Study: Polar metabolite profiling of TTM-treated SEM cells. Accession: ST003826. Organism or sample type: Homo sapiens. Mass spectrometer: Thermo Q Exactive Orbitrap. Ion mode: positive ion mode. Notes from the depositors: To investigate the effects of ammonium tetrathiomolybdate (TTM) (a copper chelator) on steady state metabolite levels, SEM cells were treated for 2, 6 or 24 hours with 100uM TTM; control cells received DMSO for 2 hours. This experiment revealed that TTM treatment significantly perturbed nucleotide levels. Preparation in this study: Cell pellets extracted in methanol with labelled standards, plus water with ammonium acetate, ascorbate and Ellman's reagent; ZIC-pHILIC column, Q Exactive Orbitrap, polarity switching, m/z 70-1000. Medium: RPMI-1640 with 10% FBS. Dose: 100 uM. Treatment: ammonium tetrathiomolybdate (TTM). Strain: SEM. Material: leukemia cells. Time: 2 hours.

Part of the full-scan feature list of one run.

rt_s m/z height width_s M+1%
85 730.540 5.5e6 18 46
85 744.555 5.1e6 29 48
85 768.554 4.3e6 23 52
85 780.556 3.0e6 15 48
85 750.543 2.9e6 21 46
85 796.622 2.7e6 23 49
85 87.400 2.7e6 9 -
85 724.529 2.4e6 24 47
85 718.540 2.2e6 23 45
85 770.569 2.0e6 35 46
85 856.585 2.0e6 14 59
85 770.606 1.7e6 24 -
85 766.575 1.3e6 16 48
85 804.552 1.3e6 13 56
85 695.360 1.2e6 13 39
85 800.617 1.2e6 24 -
85 722.512 1.2e6 18 35
85 792.591 1.2e6 15 65
85 716.524 9.6e5 16 41
85 796.585 8.4e5 18 71
86 760.586 8.4e7 23 46
86 732.555 4.3e7 20 44
86 788.617 3.8e7 30 49
86 758.571 3.3e7 18 45
86 703.576 2.2e7 29 44
86 810.602 1.7e7 20 49
86 812.617 8.9e6 23 46
86 806.571 8.0e6 16 50
86 746.607 7.8e6 25 47
86 834.602 7.6e6 16 53
86 746.571 6.9e6 35 43
86 718.576 6.4e6 22 43
86 706.540 5.4e6 22 44
86 752.560 4.4e6 26 51
86 772.586 3.9e6 21 48
86 744.592 3.5e6 22 48
86 774.601 3.1e6 25 49
86 774.638 3.1e6 36 48
86 84.509 3.1e6 21 -
86 772.623 3.0e6 25 50
86 704.526 2.8e6 17 47
86 754.574 1.9e6 41 45
86 84.508 1.8e6 24 -
86 716.560 1.8e6 18 42
86 81.394 1.6e6 17 -
86 87.398 1.5e6 9 -
86 84.621 1.4e6 18 -
86 776.556 1.4e6 36 -
86 794.569 1.4e6 17 51
86 84.285 1.2e6 15 -
86 87.511 1.2e6 17 -
86 87.624 1.2e6 21 -
86 184.074 1.2e6 26 -
86 731.608 1.1e6 33 -
86 457.305 9.5e5 24 -
86 814.689 9.4e5 59 -
86 742.539 8.6e5 21 57
86 81.393 8.5e5 23 -
86 690.544 8.4e5 18 44
86 720.553 8.4e5 18 -
87 862.628 1.6e6 25 55
87 795.610 1.5e6 17 -
87 399.251 1.2e6 20 -
90 124.087 5.0e6 5 -
91 434.314 1.0e7 20 24
91 421.318 4.4e6 17 30
91 442.038 3.9e6 11 14
91 87.400 2.3e6 15 -
91 701.558 2.0e6 20 -
91 813.685 2.0e6 60 -
91 818.640 1.6e6 37 41
91 675.544 1.2e6 20 -
91 844.653 1.2e6 28 -
91 771.610 9.2e5 17 -
92 393.287 1.6e7 20 21
92 376.260 7.0e6 20 24
92 474.011 2.8e6 16 23
92 449.350 8.8e5 14 29
93 253.180 1.0e6 17 -
93 352.161 9.2e5 14 -
94 149.060 1.3e7 20 9
94 360.181 2.8e6 25 23
94 702.542 9.0e5 55 -
96 315.123 3.5e6 20 20
96 332.150 2.5e6 17 23
96 524.373 1.7e6 30 30
96 483.065 1.5e6 59 -
96 345.275 1.3e6 16 -
97 269.175 2.0e6 15 18
97 163.076 1.9e6 30 -
97 311.186 1.6e6 11 19
97 541.119 9.9e5 45 -
98 251.165 3.3e6 17 18
98 118.065 8.8e5 29 -
100 522.357 1.1e6 28 36
100 496.342 1.1e6 30 30
101 280.137 1.6e6 61 -
101 264.079 1.4e6 37 16
101 309.228 1.1e6 22 -
104 160.043 2.0e6 36 -
105 335.107 2.5e6 32 18
105 251.186 1.4e6 46 -
105 176.071 1.1e6 13 -
106 380.165 2.2e6 33 -
106 393.160 1.5e6 39 26
107 289.213 9.5e5 32 -
107 432.281 9.3e5 37 26
111 638.397 9.9e5 32 -
112 343.296 3.4e6 36 -
112 506.319 1.6e6 34 24
112 550.345 1.5e6 34 30
112 594.371 1.3e6 32 31
112 388.255 1.2e6 35 23
112 730.576 9.7e5 60 -
124 459.069 2.3e6 23 -
124 226.181 1.5e6 36 -
124 244.191 8.5e5 37 -
127 344.228 1.3e6 36 -
128 517.123 1.2e6 20 30
131 315.265 1.5e6 34 18
131 300.202 1.1e6 24 12
131 418.266 1.1e6 28 21
132 462.292 1.3e6 32 21
137 192.160 6.0e6 24 10
137 239.149 3.3e6 22 11
138 287.233 3.9e6 30 17
138 153.103 1.4e6 28 -
138 184.170 1.2e6 29 15
145 195.123 6.4e6 42 10
146 360.363 7.1e6 68 28
146 114.092 1.3e6 60 -
146 154.050 9.1e5 47 -
154 140.035 9.6e5 19 -
158 332.332 3.8e7 60 25
158 125.071 4.5e6 44 8
158 151.097 2.1e6 27 10
158 212.056 1.9e6 23 10
158 198.077 1.9e6 52 12
159 221.056 3.8e6 16 13
159 138.055 1.3e6 25 -
163 169.098 5.6e6 27 9
163 187.061 2.3e6 49 8
166 304.300 2.9e7 55 -
166 79.021 1.0e7 3 -
167 417.022 1.4e6 21 19
167 475.076 1.3e6 21 25
168 184.061 2.0e6 20 12
170 155.082 7.9e7 19 8
170 83.061 7.9e6 20 5
170 137.071 7.1e6 21 8
171 202.181 9.9e5 57 -
172 79.021 1.7e7 16 2
173 305.304 6.2e6 55 10
173 123.056 2.5e6 28 8
173 111.092 1.7e6 127 -
173 179.082 1.2e6 24 13
174 140.071 1.4e6 43 9
179 141.066 4.7e6 23 7
179 246.171 1.0e6 25 13
186 113.071 1.3e7 12 -
186 126.055 6.9e6 29 7
188 243.113 2.5e6 14 -
191 477.952 3.1e6 46 -
191 139.087 1.7e6 28 10
191 347.146 1.1e6 16 18
191 311.074 8.7e5 15 22
193 137.071 4.6e6 7 -
193 289.092 3.4e6 24 17
193 127.039 3.0e6 22 7
193 207.074 1.1e6 15 -
193 208.082 9.3e5 16 -
194 149.071 6.7e6 28 8
194 83.061 3.4e6 10 -
194 121.076 1.8e6 30 9
195 185.084 1.3e6 26 -
195 120.068 8.4e5 8 -
196 186.090 1.3e6 29 -
197 167.082 1.3e7 29 10
198 185.093 1.7e8 29 9
198 466.909 7.4e6 22 15
198 474.011 5.8e6 24 22
198 127.087 3.9e6 7 -
198 170.082 3.5e6 31 -
198 878.880 3.3e6 17 37
198 221.093 2.4e6 26 16
198 487.006 1.5e6 22 20
198 257.114 1.4e6 30 19
198 382.071 1.4e6 28 20
198 120.069 9.0e5 18 -
198 209.093 8.8e5 50 -
198 193.078 8.4e5 16 -
200 232.155 7.5e6 21 12
200 95.061 4.3e6 6 -
200 113.067 1.1e6 5 -
200 461.360 1.1e6 197 29
201 113.075 1.4e6 11 14
201 185.100 9.5e5 23 -
203 114.068 1.4e6 17 -
204 113.071 1.9e8 16 6
204 95.061 5.5e6 11 5
204 137.071 3.3e6 13 -
204 143.082 2.9e6 5 -
205 127.087 5.4e6 18 8
205 99.056 2.9e6 5 11
205 228.087 1.8e6 38 -
205 185.101 1.2e6 29 -
206 450.935 1.7e7 22 17
206 873.924 3.5e6 20 36
206 168.066 2.4e6 29 -
206 239.103 1.8e6 39 -
206 217.071 1.4e6 41 -
206 113.068 1.0e6 9 -
206 523.957 8.8e5 22 -
208 446.005 8.5e5 36 -
210 99.056 4.8e6 8 7
210 410.942 2.5e6 34 -
210 445.954 9.8e5 23 -
212 446.012 8.7e5 37 -
213 171.077 2.7e7 17 7
213 197.056 8.7e5 17 -
214 143.082 7.7e6 11 -
216 445.979 1.5e8 38 17
216 99.056 3.3e6 13 -
216 81.045 1.1e6 47 -
216 162.077 1.1e6 17 -
216 449.969 8.5e5 34 -
221 153.066 1.7e6 60 -
222 841.952 9.1e5 31 33
227 213.088 1.0e6 57 -
228 335.107 1.0e6 48 -
233 156.066 4.7e6 41 7
233 138.055 3.4e6 17 8
234 157.098 3.3e6 23 -
234 257.077 1.4e6 55 -
237 174.077 5.3e6 24 -
242 215.103 9.3e6 28 9
243 143.082 1.0e8 21 7
244 125.071 5.9e6 29 7
247 107.061 1.2e6 18 -
250 287.124 2.0e6 39 17
250 251.103 2.0e6 40 16
250 218.139 1.9e6 22 14
250 295.110 9.6e5 22 18
252 117.085 2.1e6 6 -
254 122.097 1.4e6 7 -
255 173.093 2.5e6 21 -
258 186.077 9.6e6 23 9
258 114.067 2.8e6 16 5
258 122.097 1.4e6 13 -
259 129.066 6.8e6 17 5
259 117.085 3.3e6 13 5
263 129.105 1.2e6 5 -
264 162.077 1.2e6 22 -
264 245.114 1.2e6 75 -
266 120.081 1.8e6 6 -
269 83.061 1.5e6 13 -
269 200.056 8.9e5 60 11
270 220.119 5.3e6 55 -
271 129.105 4.7e6 7 -
273 201.088 2.4e7 47 8
273 120.081 5.1e6 7 -
273 165.066 1.4e6 21 -
275 269.114 2.8e6 46 -
278 167.090 1.0e6 37 -
279 120.081 6.4e6 14 9
279 413.984 1.1e6 46 -
280 129.105 8.5e6 20 -
281 175.111 1.4e6 36 -
281 144.983 1.1e6 30 -
282 414.007 1.4e8 63 16
282 809.980 2.3e7 55 36
289 414.036 8.4e5 55 -
292 378.970 1.7e6 62 -
293 83.061 1.4e6 10 -
294 183.077 3.6e6 28 8
294 256.093 2.4e6 38 10
294 353.117 1.3e6 9 18
295 176.114 1.7e7 37 -
295 166.087 9.5e6 38 -
295 129.105 8.7e6 14 -
295 120.081 6.6e6 16 -
295 197.093 2.6e6 12 11
295 144.983 1.9e6 33 7
295 398.978 1.1e6 14 14
295 184.061 9.5e5 17 -
296 227.103 1.5e6 15 10
296 258.098 1.2e6 17 14
297 276.145 1.0e6 16 17
297 275.077 9.6e5 16 16
297 241.082 8.4e5 15 12
298 294.155 2.8e6 16 14
298 274.093 9.8e5 25 -
302 137.071 1.3e6 22 8
302 491.985 1.1e6 113 22
303 173.093 7.5e7 22 8
303 155.082 4.3e6 29 7
303 214.072 1.7e6 44 -
304 171.077 4.7e6 13 8
304 188.092 1.4e6 32 9
305 130.050 1.1e6 28 -
307 112.040 1.7e6 28 -
308 129.066 4.4e6 44 -
311 111.056 8.0e6 25 6
311 104.071 2.9e6 31 4
311 113.071 2.3e6 53 -
311 230.067 1.1e6 29 11
312 83.061 1.8e6 316 -
313 132.102 3.3e7 44 7
313 175.072 9.9e5 27 -
315 139.120 2.3e7 46 -
315 215.056 1.7e6 24 12
315 138.116 9.1e5 43 -
316 331.224 1.0e6 27 16
320 159.077 1.2e7 23 6
320 141.066 1.2e6 28 -
322 204.124 1.4e7 24 10
322 187.072 1.1e6 47 -
323 232.082 2.2e6 39 12
323 225.088 1.3e6 24 11
323 284.077 1.2e6 30 14
324 250.093 1.5e6 37 10
325 216.087 1.7e6 53 -
325 450.935 8.9e5 25 -
326 239.140 1.0e6 88 -
330 186.077 6.6e6 27 -
331 203.140 4.1e6 20 10
331 158.118 1.2e6 45 -
331 176.092 1.2e6 24 -
335 106.087 1.1e6 20 -
339 86.097 9.1e6 46 7
339 192.087 8.1e6 36 8
339 418.963 3.8e6 90 16
339 176.140 2.1e6 24 9
339 815.939 1.1e6 100 68
339 434.937 1.0e6 85 -
340 118.087 9.4e7 21 6
340 92.111 4.2e6 45 -
345 231.098 9.0e6 27 10
345 217.083 2.6e6 22 -
352 130.160 1.7e6 65 -
354 90.066 1.0e6 18 -
356 133.072 5.5e6 20 3
357 299.124 2.7e6 27 17
357 275.124 2.3e6 32 -
357 317.135 1.2e6 28 16
358 156.073 9.1e6 24 -
358 150.059 3.2e6 23 -
358 138.049 2.9e6 25 -
358 209.093 1.0e6 22 10
362 102.055 1.9e7 14 -
362 205.098 1.9e6 25 -
363 188.071 2.3e6 27 -
363 90.055 1.5e6 36 -
365 203.103 2.8e7 19 8
370 102.055 2.3e7 8 5
370 120.066 2.1e7 47 5
370 230.103 1.0e6 24 -
370 461.360 9.7e5 178 -
375 222.098 7.2e6 22 9
378 159.077 1.7e7 19 7
380 141.066 1.3e7 19 7
383 123.056 1.2e6 22 7
384 814.936 3.1e6 102 -
384 126.128 9.1e5 15 -
387 328.161 1.1e6 9 14
389 280.139 1.4e6 14 11
389 436.144 9.6e5 14 16
390 198.077 1.8e6 12 12
390 367.007 1.1e6 8 18
391 276.108 1.7e6 39 -
392 230.067 2.1e6 12 10
392 286.093 1.3e6 16 16
392 174.077 1.2e6 30 -
393 260.077 1.1e7 13 10
393 226.072 2.5e6 14 11
393 205.105 2.0e6 17 -
393 125.035 9.4e5 20 -
394 143.046 1.3e6 14 -
397 154.050 1.5e7 15 9
397 149.071 2.5e6 15 -
397 124.087 1.5e6 122 -
397 145.072 1.2e6 17 -
397 234.078 1.1e6 80 11
398 126.055 1.7e6 16 7
399 185.056 1.9e6 17 -
401 168.030 2.8e6 17 9
401 122.024 1.1e6 17 -
402 156.066 1.1e6 34 -
408 139.051 9.3e6 23 7
408 231.109 2.4e6 19 10
408 183.077 2.0e6 21 -
411 157.061 1.7e7 23 7
411 140.035 1.6e6 15 7
411 218.114 1.2e6 16 9
411 150.077 1.1e6 26 -
413 132.066 1.3e6 26 -
414 124.100 3.2e6 16 -
418 129.066 3.3e6 29 -
418 246.098 2.0e6 97 12
420 278.124 1.3e6 20 -
